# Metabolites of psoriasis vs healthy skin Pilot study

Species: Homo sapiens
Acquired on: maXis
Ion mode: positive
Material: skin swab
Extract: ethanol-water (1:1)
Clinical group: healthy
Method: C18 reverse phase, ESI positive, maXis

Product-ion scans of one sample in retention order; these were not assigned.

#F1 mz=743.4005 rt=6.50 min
125.098 18
153.092 11
163.043 11
171.096 18
175.110 11
175.142 10
189.114 11
195.146 10
225.126 14
227.087 10
227.129 16
227.198 10
249.109 10
275.201 12
289.189 11
307.186 13
311.107 11
314.268 10
458.276 11
483.368 100
484.370 36
485.375 15
526.408 10
604.160 13
649.458 11
650.437 14
689.487 12
706.509 10

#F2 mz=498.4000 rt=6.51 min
89.062 16
99.048 12
123.147 14
127.078 19
129.058 13
133.090 14
151.111 14
177.109 22
195.099 13
216.155 14
232.129 14
243.257 24
269.134 17
309.248 13
319.253 15
324.152 15
327.262 15
375.191 13
419.679 18
420.123 14
456.278 12
458.779 17
465.382 13
481.370 100
482.229 14
482.376 21
483.383 31
498.398 51

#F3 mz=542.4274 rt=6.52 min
89.059 40
99.042 41
105.032 40
133.086 61
140.074 54
147.118 38
150.077 49
151.109 39
164.114 40
171.093 48
185.133 49
221.144 46
235.171 41
261.117 40
279.163 42
293.247 40
297.236 39
355.240 49
365.257 40
372.226 49
373.241 52
485.812 44
493.820 45
509.923 41
525.482 40
526.791 45
540.354 69
542.425 100

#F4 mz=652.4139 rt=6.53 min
89.061 33
127.115 29
135.122 35
145.109 32
153.134 28
155.103 29
166.096 30
171.101 27
184.004 29
184.073 100
185.074 27
215.125 27
228.131 30
263.089 26
275.165 29
310.308 26
337.102 40
339.729 33
353.227 27
383.328 28
429.292 28
519.253 27
609.366 30
610.349 27
628.350 30
649.448 42
650.445 34
652.414 81

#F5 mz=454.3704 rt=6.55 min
87.044 38
89.057 84
99.042 37
122.104 55
123.079 39
133.084 52
135.098 46
150.130 40
159.007 39
173.133 47
177.112 50
181.053 62
227.219 52
231.143 40
239.145 49
267.161 36
281.176 58
283.158 43
284.151 40
287.262 42
339.157 41
411.239 43
413.265 100
419.329 41
437.274 38
437.348 85
438.343 49
439.343 37

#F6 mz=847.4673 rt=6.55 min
227.127 22
228.132 18
245.139 28
261.232 13
283.126 9
284.334 14
295.156 9
313.276 13
327.187 10
337.198 9
347.094 9
364.244 16
365.094 10
375.249 9
483.358 10
484.367 13
575.322 10
588.326 9
591.222 10
659.344 12
675.976 9
676.892 12
685.415 12
686.411 14
695.388 11
766.874 10
845.456 14
847.467 100

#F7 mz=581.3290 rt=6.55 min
109.065 23
125.100 12
152.107 9
163.112 8
167.109 10
189.106 11
197.075 9
227.126 10
230.141 9
244.139 12
251.200 10
277.157 9
280.164 11
301.716 10
346.219 9
350.252 11
353.182 9
365.240 10
379.272 10
393.228 22
437.214 11
437.353 9
457.256 10
561.450 9
566.395 10
573.368 9
579.403 14
581.330 100

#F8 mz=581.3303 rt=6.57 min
125.102 11
133.066 9
147.094 13
191.140 10
199.166 9
201.169 15
228.146 13
247.211 10
273.190 9
274.167 11
280.061 12
372.246 15
391.211 9
393.065 12
393.226 13
394.232 9
399.484 9
412.268 10
415.183 9
416.242 10
437.211 11
453.353 9
513.340 9
560.277 9
565.305 9
578.398 9
579.405 15
581.331 100

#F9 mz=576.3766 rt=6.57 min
95.086 29
97.105 36
125.098 37
127.076 33
141.097 31
161.130 31
171.104 46
189.114 56
208.144 32
209.117 28
219.132 35
227.129 85
228.131 48
245.068 31
279.156 31
283.150 28
311.283 31
358.172 31
371.245 100
372.246 40
397.221 94
499.337 28
501.353 43
541.339 56
542.339 48
545.158 29
567.320 31
573.378 30

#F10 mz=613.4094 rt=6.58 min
133.088 70
149.094 54
165.091 56
177.118 55
189.119 60
195.171 61
207.136 91
208.144 65
211.123 61
223.156 65
230.141 57
239.157 62
263.151 66
265.196 55
279.173 55
285.179 59
289.183 64
290.232 69
291.123 56
319.222 100
365.326 56
405.280 68
452.334 55
453.298 60
543.317 62
603.899 54
611.412 74
613.411 63

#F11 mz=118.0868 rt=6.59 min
99.003 19
112.111 22
118.085 100

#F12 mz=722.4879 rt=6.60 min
127.038 60
133.082 100
208.124 60
211.137 59
215.090 52
227.127 50
247.202 52
261.190 50
285.224 51
288.159 56
299.162 52
311.223 64
329.687 52
353.182 52
423.277 57
431.213 57
452.262 60
468.297 57
474.352 54
489.825 59
491.344 55
520.781 85
687.403 64
703.392 66
708.109 52
719.483 73
720.395 70
720.479 58

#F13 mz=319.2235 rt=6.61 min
97.099 37
123.127 30
135.117 25
177.163 25
179.068 29
199.165 28
215.969 25
217.998 27
241.212 30
248.243 16
254.252 21
265.245 32
274.015 22
281.226 24
281.250 29
283.260 29
284.267 26
298.674 34
299.881 17
303.202 27
317.139 14
317.203 27
319.222 100

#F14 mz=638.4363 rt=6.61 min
123.114 14
146.107 14
157.083 14
173.104 13
177.107 15
178.064 14
184.075 100
185.075 16
195.115 16
203.183 15
221.129 14
223.153 18
224.095 14
225.171 17
241.163 16
289.194 16
297.243 14
324.322 15
414.207 17
447.304 13
447.384 14
449.296 18
459.780 14
467.266 14
473.236 14
557.960 14
635.453 21
638.442 56

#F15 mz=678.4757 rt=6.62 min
89.062 33
95.084 34
121.104 31
127.150 40
133.086 53
134.083 32
155.111 38
165.096 32
167.068 33
175.095 66
185.117 41
186.144 31
192.224 32
205.123 31
221.132 32
245.140 39
247.202 52
279.206 37
290.181 38
348.223 31
350.237 34
399.266 34
415.754 36
417.182 42
434.220 36
594.117 38
623.454 34
678.474 100

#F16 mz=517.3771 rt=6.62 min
121.113 36
139.114 45
191.176 41
197.126 38
207.210 49
217.144 100
219.062 38
227.127 83
228.131 39
237.080 36
254.142 49
278.128 37
279.193 43
311.283 37
353.208 37
363.171 37
364.691 40
423.516 37
479.153 37
479.393 41
481.363 41
482.358 49
490.151 37
490.393 38
497.341 48
497.371 43
515.274 42
517.372 83

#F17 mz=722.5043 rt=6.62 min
133.084 53
135.121 41
149.099 43
161.097 48
164.083 45
171.105 51
211.146 43
213.037 44
215.180 47
227.145 43
233.154 49
240.811 51
243.198 44
247.211 46
289.216 51
291.227 68
293.175 45
303.161 49
335.273 54
363.209 41
482.313 42
495.292 43
531.162 48
642.436 41
666.459 54
719.376 57
720.480 62
722.503 100

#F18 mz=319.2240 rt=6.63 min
109.100 14
115.075 10
119.908 6
135.119 9
137.130 10
153.166 11
175.111 9
253.809 9
277.164 9
283.267 9
285.140 3
287.852 10
299.176 9
303.195 12
305.134 7
305.283 10
317.210 6
319.227 100

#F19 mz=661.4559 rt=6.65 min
104.115 32
119.082 28
125.096 29
139.078 29
184.073 100
187.116 35
203.141 37
209.146 37
231.140 30
242.161 56
245.154 32
246.125 32
261.165 30
265.183 29
271.177 31
273.164 37
315.065 32
326.177 29
357.762 32
363.254 28
365.136 46
369.269 30
417.276 32
419.252 31
501.354 28
595.436 30
641.449 29
659.404 43

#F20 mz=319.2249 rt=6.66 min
114.137 17
135.001 16
135.075 11
220.134 9
241.215 10
243.217 14
263.238 10
283.712 5
285.244 7
287.124 13
317.217 13
319.226 100

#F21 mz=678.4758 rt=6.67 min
83.084 69
113.096 78
150.057 69
155.084 80
161.093 85
165.126 75
168.039 78
169.110 86
175.145 79
183.086 75
184.075 85
195.104 72
197.101 98
227.131 95
248.150 72
261.229 70
263.167 80
282.161 100
285.194 78
288.240 74
341.266 75
343.270 96
362.240 73
365.383 74
377.227 81
379.268 79
386.308 74
676.442 98

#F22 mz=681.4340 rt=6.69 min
89.065 39
99.044 44
113.058 38
151.077 37
158.086 44
165.132 44
184.077 38
193.827 38
195.113 47
201.126 48
215.183 39
217.157 36
223.099 44
292.220 41
300.019 33
317.205 34
357.245 43
422.278 49
425.191 37
427.338 35
494.294 35
546.459 37
581.293 36
591.237 38
591.397 35
665.480 35
679.439 89
681.428 100

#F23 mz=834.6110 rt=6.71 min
99.078 21
111.115 19
133.086 21
155.111 19
160.107 23
184.080 28
215.169 22
219.053 20
249.087 19
251.121 21
254.158 26
257.184 25
281.160 21
283.181 22
337.147 22
369.223 22
371.178 19
401.235 19
477.202 21
489.337 26
519.335 21
621.359 23
730.004 21
814.473 19
831.513 27
832.469 30
832.528 19
834.612 100

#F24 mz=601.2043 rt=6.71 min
99.092 12
106.030 13
118.084 15
125.101 11
137.131 15
145.102 15
151.067 13
172.046 12
178.120 15
185.120 13
201.112 12
213.115 11
221.135 14
233.079 22
237.172 12
265.125 14
265.193 11
265.219 14
353.171 13
355.188 12
355.783 17
379.245 11
381.093 30
397.270 12
432.333 13
537.342 11
598.437 13
601.204 100

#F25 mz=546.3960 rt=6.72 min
121.106 43
138.103 48
161.135 55
163.071 44
165.121 41
175.147 40
183.083 39
191.151 41
194.156 44
199.149 41
201.147 41
227.126 39
233.127 41
245.139 43
246.140 41
261.168 46
283.254 50
304.714 43
339.261 58
355.242 46
364.164 42
371.235 48
392.160 49
412.228 46
483.323 45
509.362 52
529.375 77
546.398 100

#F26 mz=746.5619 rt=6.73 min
95.084 19
113.130 22
133.090 23
133.118 23
149.131 18
155.098 20
161.119 22
177.125 27
195.085 21
227.129 41
231.050 22
277.084 20
287.215 25
318.224 21
336.242 19
371.228 19
393.239 23
400.236 21
401.239 19
499.326 21
523.338 19
558.345 20
688.376 18
712.403 18
713.443 18
729.494 23
738.920 23
746.564 100

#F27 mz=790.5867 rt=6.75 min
109.023 10
117.090 13
133.085 25
139.074 11
165.126 14
167.035 10
177.109 16
193.087 11
195.143 14
265.160 11
299.069 11
301.156 11
311.813 11
316.308 12
359.206 11
361.241 10
400.979 10
415.240 12
439.343 10
447.266 11
453.328 12
468.177 11
471.706 10
543.336 11
575.221 11
611.467 10
745.403 12
790.586 100

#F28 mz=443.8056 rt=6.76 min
89.066 55
99.119 57
107.073 58
133.086 84
144.076 57
165.055 53
166.098 66
177.115 88
183.118 72
188.107 49
192.186 74
207.809 54
210.119 92
213.132 54
213.214 53
221.218 51
224.098 51
231.137 60
232.135 62
243.152 62
254.134 55
288.970 53
296.195 74
351.202 100
351.699 74
432.813 53
433.322 56
435.283 65

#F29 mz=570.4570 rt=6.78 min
89.061 14
109.069 16
113.062 19
113.134 12
117.073 21
133.084 37
149.094 12
197.120 12
221.156 15
231.055 13
239.105 14
247.242 12
275.178 18
283.130 13
284.177 14
285.107 12
307.245 12
320.237 18
327.217 15
372.235 13
381.160 12
488.379 12
535.373 12
553.435 31
554.432 12
568.299 12
568.395 14
570.455 100

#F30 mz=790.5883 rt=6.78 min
87.046 17
89.058 12
127.150 11
131.069 10
133.085 17
139.071 12
152.156 12
175.097 11
177.113 22
178.135 12
183.207 11
199.140 11
213.048 12
265.121 12
295.221 12
326.353 13
337.165 11
375.229 11
408.265 13
409.290 11
427.107 13
441.295 11
535.275 11
716.488 13
721.478 11
773.568 20
788.515 14
790.583 100

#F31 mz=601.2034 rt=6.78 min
93.071 47
97.117 62
113.132 47
119.087 65
127.152 49
135.082 60
148.110 50
149.060 50
155.071 57
177.110 55
181.090 49
183.142 52
209.114 47
213.118 62
213.150 52
227.133 97
232.126 51
233.077 56
237.148 50
240.130 50
251.833 59
253.100 52
382.095 55
411.277 80
451.239 48
583.346 50
599.422 51
601.195 100

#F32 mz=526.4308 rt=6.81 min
89.061 50
99.115 27
111.080 26
117.095 32
119.082 28
133.086 74
153.097 31
183.132 40
189.177 40
191.110 36
203.104 25
222.144 27
245.139 50
283.267 30
283.297 27
299.252 26
300.253 26
327.083 27
327.201 69
337.271 38
395.284 26
400.725 25
402.007 29
509.409 70
509.479 26
510.406 32
511.415 27
526.433 100

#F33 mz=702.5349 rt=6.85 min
89.060 18
126.137 14
127.150 19
133.087 16
135.082 16
155.138 16
169.156 17
177.117 35
185.131 14
197.100 16
214.112 14
215.140 14
217.162 14
227.136 15
287.205 14
353.225 19
367.191 16
369.261 22
377.204 16
429.263 14
478.310 16
497.374 15
503.303 16
506.893 14
686.510 19
699.394 15
700.430 18
702.532 100

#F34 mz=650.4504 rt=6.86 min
95.055 42
98.103 41
99.048 53
99.080 38
105.068 39
127.076 47
134.093 46
135.119 39
189.093 37
205.158 38
209.184 38
213.118 51
232.818 40
308.218 43
336.187 39
385.180 42
424.224 48
455.349 69
524.353 38
571.456 50
613.430 43
619.422 46
630.400 39
647.358 50
647.421 73
648.309 47
648.420 39
650.448 100

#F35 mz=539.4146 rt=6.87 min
89.061 78
117.092 30
118.989 32
125.100 34
133.085 71
151.114 41
165.139 35
169.196 52
177.110 42
208.988 38
213.103 31
217.156 28
221.147 50
240.167 35
245.134 37
266.213 29
283.267 52
291.235 28
300.184 31
301.272 33
340.319 100
389.212 29
395.481 28
407.342 29
439.276 33
469.132 29
537.351 38
539.422 84

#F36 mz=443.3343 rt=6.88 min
95.088 8
113.056 9
125.056 8
125.100 9
128.954 9
133.105 7
138.142 8
140.077 8
142.936 9
143.109 10
186.138 9
202.170 7
205.203 8
225.183 7
261.142 7
265.274 7
279.229 7
325.205 7
363.303 7
373.210 8
396.332 7
401.155 9
420.241 8
427.357 8
428.218 7
428.304 7
432.011 7
443.334 100

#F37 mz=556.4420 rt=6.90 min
89.059 52
99.084 61
99.115 56
107.083 78
117.090 53
121.102 54
125.098 58
129.085 55
133.086 100
147.127 60
151.116 54
161.131 67
164.103 81
213.173 52
245.136 54
257.164 73
257.257 66
263.244 61
332.654 69
371.231 56
440.301 56
458.783 55
498.300 58
499.332 59
521.362 59
539.416 68
541.359 76
554.434 80

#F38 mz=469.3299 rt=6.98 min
95.085 34
107.085 35
109.102 36
115.137 34
123.085 36
123.118 62
133.086 60
151.113 40
154.070 40
163.112 35
163.147 34
180.996 37
187.149 37
199.155 42
201.166 52
202.207 55
203.141 39
237.144 34
242.161 34
243.059 39
327.183 47
373.283 48
409.185 41
437.299 47
449.324 44
461.866 46
467.364 35
469.328 100

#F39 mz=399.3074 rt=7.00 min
109.096 6
125.096 9
133.082 2
166.096 13
197.223 8
201.162 7
205.109 11
217.191 11
219.170 10
231.119 11
233.121 11
261.110 9
281.196 10
291.130 15
298.080 7
327.280 9
346.004 12
357.187 10
363.326 6
364.327 12
366.238 6
384.282 12
385.218 4
386.175 5
397.196 12
397.227 9
397.297 8
399.307 100

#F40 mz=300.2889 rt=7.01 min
83.086 18
111.115 15
119.084 20
138.107 17
140.149 14
149.138 16
151.106 12
153.129 18
155.106 17
161.097 22
163.147 13
165.090 16
165.162 16
179.147 25
185.155 17
186.149 15
193.160 19
232.896 20
236.239 20
238.257 19
251.789 13
263.238 43
264.241 14
265.244 12
282.271 18
283.257 17
298.339 14
300.288 100

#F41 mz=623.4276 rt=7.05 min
147.118 23
164.149 22
175.147 24
187.094 27
196.141 23
199.157 25
207.173 24
223.167 23
230.135 31
241.082 25
243.130 27
270.159 24
274.842 22
299.018 24
330.153 27
350.270 29
367.190 27
383.190 26
417.365 27
435.333 24
510.273 27
556.857 22
605.441 22
620.445 100
621.407 33
621.427 46
621.438 32
623.422 47

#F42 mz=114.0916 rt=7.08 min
82.534 25
114.091 100

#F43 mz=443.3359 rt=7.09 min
90.062 10
96.052 8
99.080 7
110.110 9
117.032 12
133.105 11
135.084 9
139.142 10
141.121 9
145.123 11
172.942 9
174.102 9
177.160 8
191.176 13
242.167 7
245.149 7
275.247 8
275.271 9
281.249 10
373.744 11
397.151 9
399.115 8
403.272 8
413.407 9
424.363 7
427.313 8
441.316 7
443.335 100

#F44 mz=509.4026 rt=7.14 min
89.058 58
103.073 31
113.052 36
114.083 31
117.097 35
133.085 44
145.103 32
151.082 33
177.112 100
183.206 31
192.956 29
210.148 38
265.164 35
271.255 30
292.196 33
302.891 31
321.245 30
327.201 77
328.206 33
355.244 29
387.747 34
391.294 29
395.746 38
428.349 31
443.252 30
446.350 31
467.309 37
507.341 42

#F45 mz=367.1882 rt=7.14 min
105.068 9
109.098 31
114.057 38
115.056 21
142.939 49
142.971 5
154.065 31
173.099 25
194.999 24
196.130 21
219.018 28
219.174 32
237.114 22
255.125 28
261.049 28
274.012 15
277.157 28
324.331 16
325.700 28
334.208 26
334.280 19
345.221 16
364.119 19
365.135 26
365.189 7
367.188 100

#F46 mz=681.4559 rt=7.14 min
97.064 47
177.134 51
184.075 49
188.153 44
205.124 58
213.112 70
223.165 43
227.128 100
239.131 52
245.140 48
267.130 49
271.258 43
291.143 45
325.284 55
374.190 50
413.294 61
421.216 55
421.298 46
456.355 48
475.150 44
496.350 51
501.332 46
507.377 49
605.397 47
650.402 46
665.387 51
679.457 67
681.450 84

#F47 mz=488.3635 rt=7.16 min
95.086 14
113.060 16
125.096 10
127.074 16
133.098 16
149.128 14
195.102 14
203.175 23
219.174 16
251.140 11
258.157 15
293.114 14
297.243 14
330.160 12
367.251 11
371.262 12
399.210 11
429.313 10
437.349 14
439.351 10
451.337 11
453.353 12
467.303 13
467.386 10
470.339 11
472.242 11
473.353 15
488.365 100

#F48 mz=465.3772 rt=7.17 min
82.972 32
99.119 44
119.087 34
133.090 31
161.087 40
175.118 33
187.121 37
191.184 30
215.175 33
239.151 40
271.278 53
283.179 100
304.041 34
325.259 32
329.258 25
339.253 26
357.691 54
375.187 34
386.206 37
388.233 27
391.333 33
399.286 27
421.310 29
431.276 35
451.370 28
463.313 31
463.787 34
465.375 57

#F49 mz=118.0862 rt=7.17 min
105.517 14
118.086 100

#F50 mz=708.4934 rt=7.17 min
123.114 23
152.115 27
159.813 27
171.106 23
178.114 26
179.124 25
193.085 22
227.124 34
250.136 23
259.126 26
269.248 26
275.175 24
293.172 22
301.153 23
313.208 22
358.202 25
384.961 26
399.234 23
404.211 24
408.298 23
443.352 23
520.318 23
544.769 27
584.806 23
689.681 30
693.450 23
705.115 23
708.495 100

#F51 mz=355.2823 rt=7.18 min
83.084 6
95.082 6
118.084 7
141.128 6
175.110 7
179.025 6
193.120 7
211.184 5
246.181 4
246.227 8
249.143 6
263.038 6
263.236 5
290.330 5
291.181 7
293.281 5
311.286 6
313.303 5
319.303 5
321.224 5
330.901 6
331.297 11
333.670 6
334.204 7
334.818 5
340.351 7
340.358 5
355.284 100
